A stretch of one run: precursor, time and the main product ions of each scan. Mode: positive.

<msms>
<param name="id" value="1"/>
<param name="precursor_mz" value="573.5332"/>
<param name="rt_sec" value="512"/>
<masses>123.115 123.145 164.112 167.089 167.145 191.178 224.930 257.211 258.214 273.177 285.186 345.163 348.989 401.228 402.218 434.390 435.125 436.417 457.373 461.409 474.482 482.432 500.400 500.443 500.501 501.450 502.463 503.484 513.340 514.311 515.449 535.326 541.069 571.378 571.532 573.535</masses>
<heights>15 2 2 2 2 2 2 2 3 2 2 2 3 5 2 4 3 5 2 4 3 2 3 19 3 14 10 2 6 2 3 7 3 3 5 100</heights>
</msms>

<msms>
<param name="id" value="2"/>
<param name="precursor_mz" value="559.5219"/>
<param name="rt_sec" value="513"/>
<masses>101.066 115.075 123.112 124.087 125.133 187.134 199.168 207.095 216.143 217.127 239.131 252.046 275.162 285.172 293.135 315.116 334.122 389.184 393.028 401.328 410.383 420.389 422.413 441.297 445.236 445.289 458.287 486.430 488.455 517.343 520.356 529.385 544.380 557.397 557.444 557.499</masses>
<heights>23 24 61 18 25 30 20 20 27 24 34 24 18 37 18 24 20 20 19 25 18 20 18 38 34 39 18 100 20 28 18 30 19 33 44 21</heights>
</msms>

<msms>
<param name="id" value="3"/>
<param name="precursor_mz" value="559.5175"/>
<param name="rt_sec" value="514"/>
<masses>97.100 111.115 120.997 123.117 149.130 157.074 175.097 177.125 183.056 191.175 224.111 237.135 239.122 284.075 291.109 351.172 373.103 373.182 385.247 389.223 420.400 422.434 445.288 446.287 478.441 485.420 486.430 487.445 499.348 501.301 501.353 517.327 518.331 544.446 557.383 559.518</masses>
<heights>6 7 9 16 7 8 7 7 7 11 9 7 7 7 6 9 8 8 10 9 11 8 8 8 7 7 39 9 8 8 13 16 9 10 20 100</heights>
</msms>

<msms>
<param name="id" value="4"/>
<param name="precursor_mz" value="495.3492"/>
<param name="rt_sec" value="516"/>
<masses>123.032 125.130 145.106 147.106 181.067 185.192 193.191 213.025 233.022 237.129 238.134 309.152 310.153 311.144 327.166 328.045 333.352 341.300 379.286 382.380 432.365 441.443 453.333 455.315 457.319 474.403 475.335 477.406 477.463 477.692 478.401 479.418 492.379 493.382 493.429 495.350</masses>
<heights>17 16 14 16 17 15 15 14 12 100 53 53 45 17 22 15 9 14 10 20 23 12 9 22 22 10 12 13 25 12 10 9 16 12 12 34</heights>
</msms>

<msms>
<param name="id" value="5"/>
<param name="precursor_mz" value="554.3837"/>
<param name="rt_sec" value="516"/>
<masses>101.069 117.094 139.109 147.119 151.145 153.125 165.171 166.124 177.126 196.183 237.129 238.056 238.131 257.214 273.196 280.232 282.272 309.144 312.118 353.271 371.174 424.323 432.931 483.351 485.473 495.352 496.366 505.434 510.445 517.337 534.808 535.439 536.437 551.631 552.523 554.391</masses>
<heights>16 18 15 14 13 11 22 12 13 10 25 18 36 22 13 19 19 26 11 18 9 14 18 11 11 26 10 11 10 11 18 100 41 14 16 20</heights>
</msms>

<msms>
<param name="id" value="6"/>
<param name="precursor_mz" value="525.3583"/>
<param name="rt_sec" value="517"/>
<masses>114.100 119.085 125.134 161.114 163.112 183.221 190.912 195.135 213.151 241.147 251.239 257.245 271.166 273.175 286.139 313.179 329.175 355.201 372.936 387.318 389.347 405.365 414.217 416.240 417.347 429.217 446.365 471.316 484.345 485.374 505.068 509.414 523.318 523.404 523.440 525.353</masses>
<heights>21 20 17 20 13 17 23 24 16 13 15 14 18 24 23 22 13 12 12 13 18 12 18 18 16 17 12 30 16 13 16 13 16 23 25 100</heights>
</msms>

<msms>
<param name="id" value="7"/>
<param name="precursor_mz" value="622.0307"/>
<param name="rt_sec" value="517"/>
<masses>110.071 124.084 137.065 206.968 225.929 231.133 269.991 289.941 291.933 297.198 310.310 332.946 343.082 343.112 344.075 351.955 399.136 441.362 455.194 455.210 455.992 475.996 479.407 494.012 511.269 512.252 540.007 567.338 569.335 573.633 619.116 619.386 620.129 620.342 620.424 622.032</masses>
<heights>8 8 10 6 7 8 9 7 8 6 7 10 8 7 10 7 22 6 10 11 6 13 10 6 20 9 5 11 6 6 14 8 12 8 10 100</heights>
</msms>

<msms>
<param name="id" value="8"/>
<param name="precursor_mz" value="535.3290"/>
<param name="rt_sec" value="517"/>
<masses>75.046 135.116 145.080 183.132 203.072 207.130 219.097 225.044 228.788 229.189 231.185 235.134 237.999 245.792 251.165 281.053 282.294 298.090 305.127 307.199 314.195 340.330 355.072 361.185 415.297 420.349 423.328 425.186 446.257 449.069 475.285 515.363 521.500 533.342 533.463 535.334</masses>
<heights>14 11 11 7 8 6 11 9 6 7 8 6 8 7 6 6 10 8 7 11 7 6 6 11 7 11 7 9 11 8 10 10 7 6 11 100</heights>
</msms>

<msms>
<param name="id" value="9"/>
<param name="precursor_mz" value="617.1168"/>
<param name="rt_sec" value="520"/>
<masses>101.073 113.134 117.098 123.115 129.054 197.005 223.058 224.063 257.041 277.176 282.243 295.200 302.048 309.133 311.189 336.307 357.073 373.310 374.381 375.048 411.190 414.417 421.346 431.374 443.257 451.423 493.344 537.403 565.475 569.384 574.409 599.434 615.413 615.480 615.585 617.120</masses>
<heights>14 9 10 6 8 6 6 11 6 7 7 7 6 6 8 7 6 8 7 6 6 7 8 7 8 6 7 7 6 12 6 7 10 6 12 100</heights>
</msms>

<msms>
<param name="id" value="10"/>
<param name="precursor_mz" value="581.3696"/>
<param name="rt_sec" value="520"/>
<masses>113.095 147.063 149.043 167.054 172.114 175.018 224.063 231.129 237.174 250.967 283.041 302.225 319.225 325.949 345.167 418.985 419.228 422.997 460.970 474.995 476.946 478.010 497.272 523.306 523.385 539.320 539.439 541.337 563.076 564.089 565.063 566.078 578.551 579.094 579.453 579.536</masses>
<heights>32 28 58 50 31 26 27 27 28 31 41 34 27 25 27 38 29 33 48 81 34 32 55 32 26 62 42 34 100 35 45 58 43 80 65 58</heights>
</msms>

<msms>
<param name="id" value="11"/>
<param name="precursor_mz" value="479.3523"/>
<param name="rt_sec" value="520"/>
<masses>98.984 109.104 135.077 137.053 147.121 165.163 193.195 219.221 220.089 224.118 245.131 249.135 250.131 250.212 255.154 271.171 280.277 281.227 312.164 313.170 319.234 365.140 365.168 367.277 381.330 422.385 434.340 449.346 459.409 461.219 461.426 463.445 477.293 477.338 477.408 479.354</masses>
<heights>7 13 9 11 12 9 8 7 8 10 8 7 7 10 8 11 9 7 12 15 9 8 22 11 10 10 7 8 8 8 14 12 10 20 14 100</heights>
</msms>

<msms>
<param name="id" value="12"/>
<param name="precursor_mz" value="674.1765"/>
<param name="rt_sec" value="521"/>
<masses>108.079 123.080 125.096 186.817 210.997 223.063 224.087 247.115 254.968 281.057 283.034 287.009 302.048 319.166 329.299 338.333 375.257 395.158 447.199 459.985 476.005 495.352 510.166 557.377 563.065 565.048 579.098 580.117 589.992 619.551 635.264 671.392 671.488 672.432 672.562 672.633</masses>
<heights>41 56 59 32 34 49 59 37 36 38 44 53 47 35 40 68 34 46 34 53 47 59 42 34 88 87 100 48 36 44 46 64 74 53 40 32</heights>
</msms>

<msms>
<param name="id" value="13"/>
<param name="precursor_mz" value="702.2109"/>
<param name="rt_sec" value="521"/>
<masses>115.079 137.068 137.128 191.023 227.092 229.120 242.003 266.995 268.988 280.236 291.114 298.092 312.171 319.221 337.240 339.286 371.089 373.092 419.101 421.382 456.386 459.113 465.379 501.274 509.313 603.473 616.948 669.455 679.494 683.578 699.174 699.357 699.446 699.514 699.674 700.356</masses>
<heights>81 55 62 60 99 89 70 52 48 68 48 50 66 73 64 72 49 60 57 66 60 57 92 59 58 75 84 51 59 59 100 89 77 56 68 66</heights>
</msms>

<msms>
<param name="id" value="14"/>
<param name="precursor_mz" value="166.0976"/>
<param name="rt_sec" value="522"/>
<masses>122.031 124.084 139.139</masses>
<heights>70 100 29</heights>
</msms>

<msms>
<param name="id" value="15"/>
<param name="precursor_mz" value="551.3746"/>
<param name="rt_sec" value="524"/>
<masses>101.072 115.093 195.136 234.150 257.216 264.238 265.179 282.274 287.158 287.216 298.350 299.345 305.105 309.327 310.300 311.165 313.180 314.179 317.210 327.084 332.263 343.256 381.237 410.383 447.358 495.263 510.355 535.529 536.390 548.545 549.344 549.411 549.472 549.513 549.553 551.369</masses>
<heights>13 16 7 8 10 7 11 14 8 14 6 6 10 8 9 23 13 10 7 11 14 9 10 7 12 10 6 7 11 9 37 10 8 11 6 100</heights>
</msms>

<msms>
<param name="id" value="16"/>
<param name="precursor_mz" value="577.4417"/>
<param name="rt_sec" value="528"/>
<masses>123.116 124.121 249.253 251.043 363.171 474.455 475.286 502.462 503.465 504.464 520.342 521.359 574.543 575.549 577.443</masses>
<heights>4 3 3 4 14 4 3 13 5 5 3 5 5 96 100</heights>
</msms>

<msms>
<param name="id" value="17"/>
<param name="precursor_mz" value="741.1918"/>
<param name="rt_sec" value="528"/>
<masses>149.044 207.033 221.087 225.043 239.071 239.097 240.098 266.999 281.049 282.056 283.054 285.008 299.060 300.069 301.057 324.991 326.968 339.083 341.024 344.974 355.069 356.082 359.028 360.031 369.118 412.133 415.037 429.088 430.081 431.089 432.083 474.997 503.105 504.113 505.109 738.496</masses>
<heights>17 12 20 28 8 31 8 8 47 19 12 12 100 13 13 15 31 6 15 21 35 8 18 9 8 7 26 30 12 13 9 7 46 43 25 7</heights>
</msms>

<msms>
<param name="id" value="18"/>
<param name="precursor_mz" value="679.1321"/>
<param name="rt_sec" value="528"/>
<masses>192.996 234.117 295.269 355.290 361.162 372.120 379.275 407.128 419.268 440.215 450.247 455.173 503.178 511.271 544.451 551.288 559.460 559.513 567.076 567.327 572.275 584.098 604.514 607.375 616.497 617.371 617.407 658.530 659.174 661.315 670.632 675.520 676.523 677.505 677.552 679.142</masses>
<heights>14 12 10 12 8 10 13 8 10 7 7 8 8 7 14 8 11 12 10 7 14 12 7 12 10 7 11 7 11 8 6 19 85 43 14 100</heights>
</msms>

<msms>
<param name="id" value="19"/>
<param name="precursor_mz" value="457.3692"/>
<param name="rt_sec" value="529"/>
<masses>85.066 99.027 101.022 104.998 128.062 144.094 151.151 153.001 188.082 189.164 191.183 201.188 219.176 223.119 229.180 234.226 257.230 271.171 289.191 290.192 308.308 313.217 313.256 314.224 353.396 362.401 397.284 402.431 421.381 423.357 439.372 440.366 441.388 455.344 455.385 457.374</masses>
<heights>12 11 10 10 13 9 10 9 11 9 10 13 9 10 9 11 10 16 11 11 10 30 9 13 10 12 14 9 9 13 26 28 10 27 25 100</heights>
</msms>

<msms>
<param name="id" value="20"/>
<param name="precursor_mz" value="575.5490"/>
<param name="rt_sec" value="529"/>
<masses>109.098 123.117 125.080 127.073 162.030 167.176 175.128 182.113 188.110 196.137 257.208 272.146 281.242 310.334 321.198 321.253 347.195 361.235 403.246 408.269 409.174 419.245 423.366 431.395 436.419 446.374 474.460 500.447 501.455 502.458 503.474 513.490 531.363 532.342 573.542 575.552</masses>
<heights>5 15 4 4 4 4 4 4 4 3 3 4 3 4 5 12 5 4 4 5 4 4 3 3 7 3 5 7 5 21 11 3 4 3 24 100</heights>
</msms>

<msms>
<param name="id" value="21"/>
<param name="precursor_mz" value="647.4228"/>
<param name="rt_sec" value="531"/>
<masses>101.096 122.011 124.089 141.163 183.169 233.223 246.232 327.079 329.127 345.165 347.141 364.163 367.110 368.110 380.250 423.184 424.171 443.300 457.393 459.265 479.239 479.374 507.500 535.300 537.302 575.529 588.081 591.355 592.367 592.450 607.414 608.396 644.448 645.377 645.479 647.427</masses>
<heights>3 3 4 2 3 2 2 3 2 4 3 3 14 3 3 6 12 3 2 2 12 4 2 13 4 2 2 12 10 4 2 2 2 5 3 100</heights>
</msms>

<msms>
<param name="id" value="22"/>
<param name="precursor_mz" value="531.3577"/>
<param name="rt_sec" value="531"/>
<masses>95.088 97.074 109.105 111.118 113.073 113.138 123.117 124.091 152.109 195.217 201.055 217.187 241.106 249.176 273.182 276.171 282.275 327.201 343.289 348.240 363.169 455.361 459.409 469.392 473.343 473.403 493.357 497.438 511.429 515.503 520.294 528.413 529.346 529.451 529.563 531.359</masses>
<heights>7 9 4 4 5 6 5 6 5 7 5 6 5 4 4 4 5 4 4 4 16 5 4 4 6 4 6 5 4 5 5 6 4 31 6 100</heights>
</msms>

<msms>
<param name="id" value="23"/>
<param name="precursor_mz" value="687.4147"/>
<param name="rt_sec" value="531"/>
<masses>116.119 133.088 173.151 185.132 225.106 231.201 239.117 243.190 261.030 294.989 297.120 311.209 315.198 347.267 371.240 415.284 442.247 459.273 480.392 488.414 495.414 499.252 518.878 519.347 520.303 528.471 560.274 627.371 628.478 645.352 666.399 669.393 669.423 685.334 685.469 687.414</masses>
<heights>5 3 4 5 2 3 3 4 3 2 3 3 5 3 3 2 3 3 3 2 4 3 3 2 3 3 3 3 3 7 3 2 3 4 2 100</heights>
</msms>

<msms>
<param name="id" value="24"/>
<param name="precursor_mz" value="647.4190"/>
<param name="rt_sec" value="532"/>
<masses>95.085 120.992 127.157 211.120 237.148 248.086 255.060 271.115 289.105 292.299 301.094 367.110 368.103 390.338 401.275 419.233 423.165 423.197 425.177 467.177 479.412 487.299 500.420 531.279 538.387 575.512 592.377 593.392 604.409 608.387 610.395 644.680 645.367 645.451 645.587 647.424</masses>
<heights>10 7 8 7 11 8 7 7 13 7 8 7 16 7 8 7 11 8 7 8 11 8 7 8 8 7 7 14 8 8 7 7 26 18 14 100</heights>
</msms>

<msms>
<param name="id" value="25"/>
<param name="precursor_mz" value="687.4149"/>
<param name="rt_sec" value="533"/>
<masses>99.090 233.177 247.166 271.183 300.062 325.307 327.750 359.029 371.244 391.303 421.225 441.346 448.061 458.254 479.287 487.332 489.394 496.336 499.316 516.096 535.333 544.337 547.298 559.519 568.424 588.457 592.881 605.352 624.390 645.379 646.388 670.403 684.461 685.459 685.528 687.416</masses>
<heights>20 19 24 17 18 14 15 21 14 12 15 17 12 9 9 17 17 10 15 8 10 12 13 14 14 20 19 11 17 40 13 10 13 31 19 100</heights>
</msms>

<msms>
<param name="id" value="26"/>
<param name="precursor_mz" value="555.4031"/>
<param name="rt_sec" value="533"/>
<masses>115.074 125.144 170.074 174.126 185.113 201.093 225.044 243.094 249.213 255.240 256.239 263.092 272.229 285.025 296.260 309.209 313.188 314.293 333.033 355.284 371.120 411.320 423.340 466.424 485.478 489.360 497.318 522.462 535.245 537.279 537.428 539.430 544.292 553.394 553.627 555.404</masses>
<heights>21 19 26 16 29 18 22 20 21 13 23 23 21 20 18 12 21 19 26 22 16 16 13 16 13 18 27 15 11 15 17 11 13 84 13 100</heights>
</msms>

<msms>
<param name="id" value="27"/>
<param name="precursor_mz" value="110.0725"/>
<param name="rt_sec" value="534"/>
<masses>109.074 109.098 110.058 110.073</masses>
<heights>54 44 37 100</heights>
</msms>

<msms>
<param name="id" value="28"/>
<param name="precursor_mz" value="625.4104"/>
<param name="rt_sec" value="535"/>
<masses>150.139 179.180 203.049 223.068 239.129 285.241 293.167 313.183 331.945 335.219 336.196 336.230 359.023 363.170 372.161 376.240 385.201 386.195 399.128 443.799 456.987 457.434 487.375 497.292 527.476 546.398 568.325 593.458 607.524 608.494 622.025 622.484 623.025 623.359 623.408 625.409</masses>
<heights>5 4 5 3 4 4 4 5 5 100 3 15 4 3 4 5 24 4 4 4 4 4 4 5 4 4 4 4 4 4 24 4 7 5 6 98</heights>
</msms>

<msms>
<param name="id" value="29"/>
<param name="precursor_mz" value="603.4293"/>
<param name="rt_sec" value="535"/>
<masses>105.003 127.039 161.022 169.199 177.088 207.099 216.974 219.033 221.195 227.211 228.998 253.143 260.228 273.199 283.148 284.166 290.102 291.208 313.237 314.246 329.194 345.174 345.210 359.209 363.172 364.178 411.253 475.290 494.381 495.399 528.468 563.361 601.291 601.477 601.561 603.431</masses>
<heights>13 25 10 13 29 42 8 7 7 11 20 15 9 16 18 12 11 7 18 8 8 9 15 10 14 12 7 13 11 10 9 10 8 29 60 100</heights>
</msms>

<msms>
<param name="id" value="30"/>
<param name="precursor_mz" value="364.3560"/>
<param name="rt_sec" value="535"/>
<masses>86.059 98.087 109.098 153.159 163.145 192.181 207.176 226.218 256.052 257.224 284.295 296.300 303.237 319.330 349.335 362.305 364.358</masses>
<heights>6 4 4 5 3 5 5 2 4 5 4 5 6 4 2 4 100</heights>
</msms>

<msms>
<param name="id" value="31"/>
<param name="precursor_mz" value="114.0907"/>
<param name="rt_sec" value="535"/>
<masses>113.072 114.052 114.091 114.129</masses>
<heights>44 22 100 12</heights>
</msms>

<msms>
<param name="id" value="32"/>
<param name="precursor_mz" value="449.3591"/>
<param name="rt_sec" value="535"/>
<masses>85.101 95.090 97.109 123.116 125.119 141.178 149.023 162.091 191.188 207.213 235.241 243.213 307.191 343.339 354.332 355.345 369.170 385.338 391.354 398.378 414.369 415.424 428.392 429.395 429.428 430.419 431.382 433.417 434.269 447.276 447.345 447.380 447.416 449.355</masses>
<heights>12 8 8 9 11 8 7 6 12 13 5 6 7 3 13 10 6 8 12 8 5 10 4 15 6 6 9 11 4 16 29 28 19 100</heights>
</msms>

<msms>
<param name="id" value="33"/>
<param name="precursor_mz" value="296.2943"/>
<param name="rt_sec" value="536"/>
<masses>113.132 153.090 198.108 233.899 254.283 256.262 294.200 294.287 296.293</masses>
<heights>11 18 7 9 12 13 11 17 100</heights>
</msms>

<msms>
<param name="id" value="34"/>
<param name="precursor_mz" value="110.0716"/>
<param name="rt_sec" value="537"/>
<masses>109.075 109.099 109.940 110.072</masses>
<heights>9 9 4 100</heights>
</msms>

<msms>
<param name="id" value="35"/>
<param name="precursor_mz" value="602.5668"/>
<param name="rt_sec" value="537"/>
<masses>101.071 117.090 123.112 170.205 179.001 180.976 181.979 194.992 197.010 214.989 247.238 253.153 273.202 307.105 307.210 308.105 331.223 345.217 347.123 363.173 364.167 435.398 436.190 475.289 485.305 500.469 505.333 528.471 529.427 529.484 541.407 547.427 599.428 600.496 600.567 602.564</masses>
<heights>28 17 14 15 37 16 14 36 21 26 12 13 13 19 14 12 14 14 13 19 18 14 15 14 18 14 13 56 14 12 15 14 30 20 13 100</heights>
</msms>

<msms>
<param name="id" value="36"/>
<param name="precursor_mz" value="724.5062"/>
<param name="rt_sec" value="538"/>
<masses>327.078 383.139 437.183 438.195 439.204 440.204 440.847 455.191 493.245 494.249 495.259 497.260 511.260 512.259 513.262 549.308 550.317 551.333 553.338 567.322 568.320 605.371 606.370 607.379 608.381 623.387 624.389 625.397 661.442 662.434 663.450 679.340 679.445 680.450 681.449 724.504</masses>
<heights>6 4 7 9 11 13 4 6 33 16 10 4 13 5 4 15 16 10 4 17 4 28 16 5 5 17 17 7 22 17 4 4 100 46 9 56</heights>
</msms>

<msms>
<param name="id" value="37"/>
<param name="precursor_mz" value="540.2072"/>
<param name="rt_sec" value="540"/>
<masses>123.055 245.044 254.243 263.207 271.221 281.293 282.276 282.321 283.281 298.193 299.142 299.192 299.304 300.310 301.309 363.217 429.252 481.361 485.329 495.356 499.417 537.388 537.441 537.535 538.410 538.541 538.601 540.200</masses>
<heights>4 3 4 4 4 23 100 5 13 4 4 4 27 9 5 4 7 6 5 7 3 6 6 54 3 39 5 18</heights>
</msms>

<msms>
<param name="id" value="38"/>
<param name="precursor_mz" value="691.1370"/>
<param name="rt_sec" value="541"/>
<masses>162.098 163.098 170.033 175.108 207.035 216.035 226.040 230.092 268.996 281.051 282.053 284.056 285.007 287.002 297.087 299.062 300.060 301.060 313.179 344.015 355.069 357.068 358.067 373.107 374.088 384.221 430.078 431.089 440.328 461.128 537.276 554.385 647.475 654.532 689.492 691.136</masses>
<heights>4 3 3 3 4 5 4 3 3 6 4 4 8 5 4 6 5 3 3 3 9 10 5 5 3 5 3 7 4 4 6 3 3 3 3 100</heights>
</msms>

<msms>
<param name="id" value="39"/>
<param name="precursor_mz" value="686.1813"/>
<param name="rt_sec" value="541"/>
<masses>207.031 223.064 224.063 225.045 226.065 228.042 250.984 265.013 265.141 266.994 267.998 281.051 282.053 283.050 284.037 285.013 286.008 297.086 298.087 299.060 300.053 341.021 345.007 355.069 356.074 357.070 359.027 371.099 372.097 373.104 374.091 431.094 662.557 683.422 684.552 686.180</masses>
<heights>11 23 18 29 8 7 6 14 6 21 13 61 19 9 10 11 7 13 8 29 18 14 7 100 19 27 10 89 22 18 11 10 6 9 7 52</heights>
</msms>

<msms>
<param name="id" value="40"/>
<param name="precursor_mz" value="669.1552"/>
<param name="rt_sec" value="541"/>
<masses>163.147 196.159 207.032 223.062 224.074 227.018 266.999 268.012 268.994 281.049 282.050 283.027 283.170 285.013 286.015 297.082 298.083 299.059 300.054 344.015 345.155 355.067 356.069 357.066 359.028 371.097 372.104 373.088 374.112 429.085 430.094 531.426 553.386 667.293 667.349 667.478</masses>
<heights>5 5 9 22 5 5 19 7 5 31 9 7 5 22 6 31 6 26 6 4 4 100 32 18 7 80 24 31 6 11 5 4 8 5 4 7</heights>
</msms>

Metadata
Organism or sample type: Homo sapiens
Mass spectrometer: maXis
Preparation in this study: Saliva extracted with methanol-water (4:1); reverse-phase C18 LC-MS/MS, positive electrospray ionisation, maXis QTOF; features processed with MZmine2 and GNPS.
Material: saliva
Clinical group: healthy, caries free
Extract: methanol-water (4:1)
Method: C18 reverse phase, ESI positive, maXis
Dentition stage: Mixed
Title: Children Saliva
Tags: Saliva Childhood Caries Health
Repository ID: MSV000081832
